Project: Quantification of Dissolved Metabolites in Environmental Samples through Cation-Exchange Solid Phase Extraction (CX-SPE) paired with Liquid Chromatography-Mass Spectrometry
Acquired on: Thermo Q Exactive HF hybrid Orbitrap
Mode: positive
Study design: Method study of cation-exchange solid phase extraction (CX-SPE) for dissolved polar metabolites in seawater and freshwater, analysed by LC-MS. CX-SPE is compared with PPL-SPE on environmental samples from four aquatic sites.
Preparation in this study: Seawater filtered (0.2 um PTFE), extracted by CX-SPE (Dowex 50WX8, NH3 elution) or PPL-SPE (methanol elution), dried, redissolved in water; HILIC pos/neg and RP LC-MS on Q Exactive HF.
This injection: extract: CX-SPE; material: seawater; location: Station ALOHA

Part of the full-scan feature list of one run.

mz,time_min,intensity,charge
256.059,8.25,6.7e4,-
368.601,8.25,3.0e4,-
232.137,8.25,2.9e4,-
117.103,8.25,2.3e4,-
225.123,8.25,2.2e4,-
453.190,8.25,2.1e4,-
98.985,8.25,2.1e4,-
98.091,8.25,2.0e4,-
241.119,8.25,1.9e4,-
153.102,8.25,1.9e4,-
160.108,8.26,2.8e4,-
265.118,8.26,2.5e4,-
436.198,8.26,2.4e4,-
445.667,8.28,7.3e4,-
79.042,8.28,2.6e4,-
314.018,8.28,2.1e4,-
238.128,8.28,1.8e4,-
226.211,8.28,1.7e4,-
237.076,8.29,2.6e4,-
243.105,8.29,2.0e4,-
185.129,8.29,1.9e4,-
196.108,8.31,7.1e4,-
466.991,8.31,2.6e4,-
188.092,8.31,2.1e4,-
84.045,8.31,1.9e4,-
496.119,8.32,3.5e4,-
100.087,8.32,2.6e4,-
142.123,8.32,2.5e4,-
268.155,8.32,1.9e4,-
406.057,8.32,1.7e4,-
247.166,8.32,1.7e4,-
185.069,8.34,4.2e4,-
524.216,8.34,4.2e4,-
96.078,8.34,2.1e4,-
267.134,8.34,2.1e4,-
526.097,8.34,2.1e4,-
403.234,8.34,2.1e4,-
280.120,8.34,2.0e4,-
86.097,8.34,1.9e4,-
140.034,8.34,1.7e4,-
496.221,8.34,1.7e4,-
198.149,8.36,2.5e4,-
233.112,8.36,1.7e4,-
163.075,8.37,3.0e4,-
175.108,8.37,2.1e4,-
335.986,8.39,5.7e4,-
126.895,8.39,5.3e4,-
497.119,8.39,5.1e4,-
124.898,8.39,4.5e4,-
312.144,8.39,2.2e4,-
411.261,8.39,2.2e4,-
227.306,8.39,2.1e4,-
335.159,8.39,2.0e4,-
275.278,8.39,2.0e4,-
352.260,8.39,1.8e4,-
547.074,8.40,6.9e4,1
337.983,8.40,6.1e4,-
132.066,8.40,3.3e4,-
438.179,8.40,2.1e4,-
148.112,8.40,1.8e4,-
154.086,8.42,2.0e4,-
167.082,8.42,1.9e4,-
98.097,8.43,2.4e4,-
170.093,8.43,2.0e4,-
147.077,8.43,1.9e4,-
202.180,8.43,1.7e4,-
67.030,8.43,1.7e4,-
150.113,8.45,2.2e4,-
131.163,8.45,1.9e4,-
272.152,8.45,1.8e4,-
294.134,8.46,3.8e4,-
189.114,8.46,2.8e4,-
146.081,8.46,2.7e4,-
173.071,8.46,2.4e4,-
128.071,8.46,2.3e4,-
220.133,8.46,1.9e4,-
224.100,8.48,2.4e4,-
326.160,8.48,2.1e4,-
180.109,8.48,1.9e4,-
153.027,8.50,3.8e4,-
244.134,8.50,2.4e4,-
226.211,8.50,2.0e4,-
88.022,8.50,2.0e4,-
412.390,8.51,1.2e5,-
131.045,8.51,4.0e4,-
216.095,8.51,2.7e4,-
407.050,8.51,2.7e4,-
336.326,8.51,2.6e4,-
140.107,8.51,2.5e4,-
216.124,8.51,2.1e4,-
233.915,8.51,2.0e4,-
105.045,8.53,9.4e4,-
185.092,8.53,8.3e4,-
340.619,8.53,3.9e4,-
133.063,8.53,2.7e4,-
224.150,8.53,2.4e4,-
136.039,8.53,2.2e4,-
184.060,8.53,1.9e4,-
200.103,8.53,1.8e4,-
266.139,8.53,1.8e4,-
462.143,8.54,2.8e4,-
179.064,8.54,2.3e4,-
397.580,8.54,2.1e4,-
141.102,8.54,1.7e4,-
125.130,8.56,8.7e4,-
117.066,8.56,8.1e4,-
551.709,8.56,2.5e4,-
135.044,8.56,2.2e4,-
303.126,8.56,2.2e4,-
427.155,8.56,2.2e4,-
198.112,8.56,2.0e4,-
278.904,8.56,1.6e4,-
170.118,8.57,4.1e4,-
141.114,8.57,2.4e4,-
156.102,8.57,1.8e4,-
132.056,8.57,1.8e4,-
180.984,8.59,1.5e5,-
79.125,8.59,3.8e4,-
138.969,8.59,1.7e4,-
175.108,8.61,2.2e4,-
222.113,8.62,4.3e4,-
161.092,8.62,1.9e4,-
210.058,8.64,2.1e4,-
312.144,8.64,2.0e4,-
252.025,8.64,1.8e4,-
714.212,8.65,2.4e4,-
186.222,8.65,2.3e4,-
369.102,8.65,2.1e4,-
579.688,8.67,4.2e4,-
174.113,8.67,3.4e4,-
561.083,8.67,1.8e4,-
93.034,8.67,1.8e4,-
121.032,8.68,1.4e5,-
461.139,8.68,1.3e5,-
127.050,8.68,7.2e4,-
197.027,8.68,4.3e4,-
580.687,8.68,3.4e4,-
133.063,8.68,3.2e4,-
210.113,8.68,2.7e4,-
163.087,8.68,2.1e4,-
154.050,8.70,1.1e5,-
145.986,8.70,3.0e4,-
244.118,8.70,2.6e4,-
658.250,8.70,2.3e4,-
82.946,8.70,2.2e4,-
97.065,8.70,2.0e4,-
170.100,8.70,1.8e4,-
167.093,8.70,1.8e4,-
219.113,8.70,1.7e4,-
379.592,8.71,2.2e4,-
126.055,8.71,1.7e4,-
212.033,8.73,1.2e5,-
213.108,8.73,1.1e5,-
193.010,8.73,1.0e5,-
388.124,8.73,9.4e4,-
599.212,8.73,4.3e4,-
164.092,8.73,2.2e4,-
150.092,8.73,2.0e4,-
108.081,8.73,1.9e4,-
212.323,8.73,1.8e4,-
467.147,8.75,7.2e4,-
358.163,8.75,3.3e4,-
138.028,8.75,3.1e4,-
429.198,8.75,2.9e4,-
492.238,8.75,2.5e4,-
219.047,8.75,2.1e4,-
175.098,8.75,1.7e4,-
152.057,8.76,1.4e5,-
236.149,8.76,9.5e4,-
136.022,8.76,7.9e4,-
106.053,8.76,6.0e4,-
256.118,8.76,4.4e4,-
200.112,8.76,4.3e4,-
439.211,8.76,4.2e4,-
218.063,8.76,3.4e4,-
156.051,8.76,3.1e4,-
189.020,8.76,2.3e4,-
146.118,8.76,2.2e4,-
331.083,8.76,2.0e4,-
122.060,8.76,2.0e4,-
105.045,8.78,9.0e4,-
154.057,8.78,5.0e4,-
174.039,8.78,4.8e4,-
176.039,8.78,2.6e4,-
131.163,8.78,2.3e4,-
463.136,8.78,2.2e4,-
267.134,8.78,2.0e4,-
109.102,8.78,2.0e4,-
171.076,8.79,3.2e4,-
104.107,8.79,2.3e4,-
394.234,8.79,2.1e4,-
195.000,8.81,6.2e4,-
123.085,8.81,5.0e4,-
123.081,8.81,2.6e4,-
102.067,8.81,2.2e4,-
326.160,8.81,2.1e4,-
114.067,8.81,2.1e4,-
218.936,8.81,1.7e4,-
98.061,8.81,1.7e4,-
456.156,8.82,3.4e4,-
466.991,8.82,2.4e4,-
289.176,8.82,2.2e4,-
100.040,8.82,2.1e4,-
233.915,8.82,1.9e4,-
333.169,8.84,1.4e5,-
173.092,8.84,5.8e4,-
315.158,8.84,3.5e4,-
154.087,8.84,2.0e4,-
157.134,8.84,2.0e4,-
369.102,8.84,2.0e4,-
616.264,8.84,2.0e4,-
129.102,8.85,1.6e5,-
179.085,8.85,6.6e4,-
275.104,8.85,3.1e4,-
178.987,8.85,2.5e4,-
227.175,8.85,2.4e4,-
93.034,8.85,2.0e4,-
140.057,8.85,1.9e4,-
393.291,8.85,1.9e4,-
95.024,8.87,1.6e5,-
147.048,8.87,1.1e5,-
165.058,8.87,7.8e4,-
180.102,8.87,4.0e4,-
252.025,8.87,2.4e4,-
227.304,8.87,2.2e4,-
198.076,8.87,2.1e4,-
275.277,8.87,1.9e4,-
382.201,8.89,2.7e4,-
78.956,8.89,2.5e4,-
150.112,8.89,2.0e4,-
108.056,8.89,1.7e4,-
166.086,8.90,7.7e4,-
554.632,8.90,2.6e4,-
107.071,8.90,2.4e4,-
244.134,8.90,2.1e4,-
180.109,8.90,1.9e4,-
113.035,8.92,1.0e5,-
256.107,8.93,6.7e4,-
106.053,8.93,5.0e4,-
420.108,8.93,4.7e4,-
198.149,8.93,2.4e4,-
355.935,8.93,2.3e4,-
202.108,8.93,2.1e4,-
315.301,8.93,2.0e4,-
138.969,8.93,1.7e4,-
137.107,8.93,1.7e4,-
183.965,8.95,1.1e5,-
395.053,8.95,1.1e5,-
272.144,8.95,1.0e5,-
606.141,8.95,8.1e4,-
525.653,8.95,4.2e4,2
148.112,8.95,2.2e4,-
584.158,8.95,2.1e4,-
166.050,8.95,1.7e4,-
146.081,8.96,4.2e4,-
521.217,8.96,3.3e4,-
551.211,8.96,2.9e4,-
153.066,8.96,2.2e4,-
401.248,8.96,1.9e4,-
181.033,8.98,4.8e4,-
217.118,8.98,2.9e4,-
184.108,8.98,2.3e4,-
269.035,8.98,2.1e4,-
233.112,8.98,1.9e4,-
247.129,8.98,1.9e4,-
212.257,8.98,1.8e4,-
120.081,8.99,2.0e4,-
147.076,8.99,1.8e4,-
112.062,9.01,2.5e4,-
136.971,9.01,2.1e4,-
222.113,9.01,1.8e4,-
447.159,9.03,1.6e5,-
168.066,9.03,4.2e4,-
216.067,9.03,2.6e4,-
84.081,9.03,2.3e4,-
108.081,9.03,1.7e4,-
236.082,9.04,5.5e4,-
140.034,9.04,5.2e4,-
242.223,9.04,2.4e4,-
195.113,9.04,2.3e4,-
307.129,9.04,2.0e4,-
164.107,9.04,2.0e4,-
98.061,9.04,1.9e4,-
140.107,9.04,1.9e4,-
227.086,9.04,1.7e4,-
182.081,9.06,1.5e5,-
209.154,9.06,2.1e4,-
167.093,9.06,2.0e4,-
136.076,9.07,5.5e4,-
165.055,9.07,3.2e4,-
448.164,9.07,3.1e4,-
123.044,9.07,3.0e4,-
551.709,9.07,2.3e4,-
232.155,9.07,1.7e4,-
225.010,9.09,2.3e4,-
185.092,9.09,1.8e4,-
106.053,9.10,5.0e4,-
144.928,9.10,2.7e4,-
411.261,9.10,1.7e4,-
179.035,9.12,9.3e4,-
184.060,9.12,2.9e4,-
170.093,9.12,2.8e4,-
97.065,9.12,2.2e4,-
121.029,9.12,2.1e4,-
463.136,9.12,2.0e4,-
139.098,9.12,1.7e4,-
229.082,9.14,4.5e4,-
294.952,9.14,1.8e4,-
350.612,9.14,1.8e4,-
211.867,9.14,1.7e4,-
179.012,9.15,5.9e4,-
314.018,9.15,2.5e4,-
132.066,9.15,2.2e4,-
229.166,9.15,2.0e4,-
88.022,9.15,2.0e4,-
474.145,9.17,7.2e4,-
475.143,9.17,4.8e4,-
255.021,9.17,3.8e4,-
278.903,9.17,2.5e4,-
554.734,9.17,2.2e4,-
157.170,9.17,2.2e4,-
114.067,9.17,2.1e4,-
229.199,9.17,2.1e4,-
105.045,9.18,8.9e4,-
106.053,9.18,5.8e4,-
245.079,9.18,2.9e4,-
133.064,9.18,2.8e4,-
183.040,9.18,2.2e4,-
186.222,9.18,2.0e4,-
134.071,9.18,1.9e4,-
70.066,9.20,1.3e5,-
580.687,9.20,2.5e4,-
175.108,9.20,2.0e4,-
167.154,9.21,2.6e4,-
427.558,9.23,3.7e4,-
352.047,9.23,2.5e4,-
313.143,9.23,2.5e4,-
275.277,9.23,2.2e4,-
112.040,9.25,7.6e4,-
561.083,9.25,7.5e4,1
174.087,9.25,1.9e4,-
153.066,9.25,1.9e4,-
616.265,9.25,1.8e4,-
355.934,9.25,1.7e4,-
232.137,9.25,1.7e4,-
290.072,9.26,2.3e4,-
118.069,9.26,1.9e4,-
189.124,9.28,3.0e4,-
503.625,9.28,2.4e4,-
140.057,9.28,1.9e4,-
113.046,9.28,1.8e4,-
178.123,9.29,6.0e4,-
475.705,9.29,2.5e4,-
96.922,9.29,2.4e4,-
226.108,9.29,2.4e4,-
97.065,9.29,2.2e4,-
196.097,9.29,1.8e4,-
285.182,9.29,1.8e4,-
409.950,9.31,6.4e4,-
407.953,9.31,5.3e4,-
397.580,9.31,5.1e4,-
621.038,9.31,4.0e4,-
369.599,9.31,3.8e4,-
133.061,9.31,3.7e4,-
619.041,9.31,3.2e4,-
533.102,9.31,2.8e4,-
424.105,9.31,2.6e4,-
467.909,9.31,2.5e4,-
353.207,9.31,2.4e4,-
123.081,9.31,2.2e4,-
157.170,9.31,1.9e4,-
141.066,9.31,1.8e4,-
349.994,9.32,1.2e5,-
351.991,9.32,8.3e4,-
368.601,9.32,7.4e4,-
426.559,9.32,4.2e4,-
398.579,9.32,3.6e4,-
149.027,9.32,3.4e4,-
366.052,9.32,3.3e4,-
678.997,9.32,2.8e4,-
465.912,9.32,2.6e4,-
457.536,9.32,2.5e4,-
163.075,9.32,2.5e4,-
243.134,9.32,2.4e4,-
227.299,9.32,2.4e4,-
213.060,9.32,2.3e4,-
178.986,9.32,2.3e4,-
212.323,9.32,1.7e4,-
152.046,9.34,1.3e5,-
334.203,9.34,1.1e5,-
82.946,9.34,1.0e5,-
76.103,9.34,8.8e4,-
105.045,9.34,7.6e4,-
431.148,9.34,4.0e4,-
182.045,9.34,3.2e4,-
456.537,9.34,2.7e4,-
75.097,9.34,2.2e4,-
74.024,9.34,2.2e4,-
109.102,9.34,2.0e4,-
120.096,9.34,2.0e4,-
